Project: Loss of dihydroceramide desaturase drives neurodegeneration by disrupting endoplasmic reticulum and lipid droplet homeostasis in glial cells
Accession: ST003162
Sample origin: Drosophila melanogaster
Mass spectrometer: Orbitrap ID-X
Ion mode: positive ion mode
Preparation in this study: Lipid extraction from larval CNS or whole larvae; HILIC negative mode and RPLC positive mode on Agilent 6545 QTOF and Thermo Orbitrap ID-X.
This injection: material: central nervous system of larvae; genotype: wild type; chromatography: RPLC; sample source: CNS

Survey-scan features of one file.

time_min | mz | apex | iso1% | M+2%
0.08 | 203.081 | 4.2e4 | - | -
0.15 | 203.081 | 4.3e4 | - | -
0.22 | 660.490 | 5.5e4 | 31 | -
0.22 | 748.543 | 5.4e4 | 35 | -
0.22 | 704.517 | 5.2e4 | 37 | -
0.22 | 616.463 | 4.8e4 | 37 | -
0.22 | 792.568 | 4.1e4 | 39 | -
0.22 | 848.518 | 3.7e4 | - | -
0.22 | 804.491 | 3.6e4 | - | -
0.22 | 892.543 | 3.2e4 | - | -
0.22 | 836.595 | 3.2e4 | - | -
0.22 | 936.571 | 3.0e4 | - | -
0.22 | 788.480 | 2.9e4 | - | -
0.22 | 744.454 | 2.7e4 | - | -
0.22 | 760.464 | 2.5e4 | - | -
0.25 | 494.812 | 1.7e5 | - | -
0.25 | 379.014 | 1.5e5 | - | -
0.25 | 495.797 | 1.2e5 | - | -
0.25 | 262.228 | 1.2e5 | 14 | -
0.25 | 488.822 | 1.1e5 | - | -
0.25 | 485.812 | 6.4e4 | - | -
0.25 | 232.929 | 6.0e4 | - | -
0.25 | 274.976 | 5.9e4 | - | -
0.25 | 513.807 | 5.7e4 | - | -
0.25 | 508.828 | 5.2e4 | - | -
0.25 | 479.850 | 4.5e4 | - | -
0.25 | 480.834 | 4.3e4 | - | -
0.25 | 393.066 | 3.6e4 | - | -
0.25 | 572.437 | 3.6e4 | - | -
0.25 | 528.411 | 3.5e4 | - | -
0.25 | 522.881 | 3.3e4 | - | -
0.25 | 299.896 | 2.6e4 | - | -
0.25 | 880.621 | 2.5e4 | - | -
0.26 | 440.863 | 1.2e5 | - | -
0.26 | 242.917 | 9.3e4 | - | -
0.26 | 210.134 | 9.1e4 | - | -
0.26 | 434.846 | 8.3e4 | - | -
0.26 | 610.810 | 7.9e4 | - | -
0.26 | 224.176 | 6.0e4 | - | -
0.26 | 332.331 | 5.8e4 | 28 | -
